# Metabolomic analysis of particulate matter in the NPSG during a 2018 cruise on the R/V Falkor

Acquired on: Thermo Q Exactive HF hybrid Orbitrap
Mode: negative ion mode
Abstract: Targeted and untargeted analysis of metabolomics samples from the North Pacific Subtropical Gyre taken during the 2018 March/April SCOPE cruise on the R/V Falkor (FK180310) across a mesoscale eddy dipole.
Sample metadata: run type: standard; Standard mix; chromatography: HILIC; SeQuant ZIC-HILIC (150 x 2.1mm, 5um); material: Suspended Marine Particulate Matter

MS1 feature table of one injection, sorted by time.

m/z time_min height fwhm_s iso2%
100.039 2.05 1.1e5 16 -
271.119 2.06 1.4e5 90 -
61.005 2.06 1.3e5 8 -
277.165 2.06 8.0e4 13 -
391.198 2.08 1.4e5 22 -
273.099 2.08 7.7e4 10 -
245.139 2.08 7.1e4 8 -
303.145 2.09 1.1e5 12 -
141.965 2.09 1.1e5 8 -
60.957 2.11 2.2e5 7 -
273.135 2.14 2.6e5 66 -
60.974 2.14 1.6e5 26 -
307.140 2.14 1.2e5 33 -
113.060 2.14 1.1e5 13 -
118.040 2.17 4.7e5 10 -
87.008 2.17 4.2e5 11 -
215.092 2.17 3.9e5 19 -
107.043 2.17 3.7e5 41 -
185.081 2.17 3.5e5 8 -
61.027 2.17 3.0e5 38 -
144.056 2.17 2.0e5 9 -
227.092 2.17 1.2e5 19 -
375.203 2.17 1.1e5 8 -
154.086 2.17 1.0e5 6 -
184.967 2.17 9.7e4 10 -
91.021 2.19 4.9e5 26 -
219.124 2.19 2.9e5 4 -
335.172 2.19 2.5e5 9 -
275.114 2.19 1.6e5 36 -
241.108 2.19 1.1e5 15 -
237.124 2.20 4.9e5 11 -
201.077 2.20 2.9e5 5 -
291.145 2.20 2.7e5 6 -
245.103 2.20 2.6e5 10 -
217.108 2.20 1.9e5 9 -
101.023 2.20 1.4e5 29 -
139.076 2.20 8.5e4 11 -
131.035 2.22 4.9e5 6 -
148.051 2.22 4.6e5 20 -
157.051 2.22 3.9e5 16 -
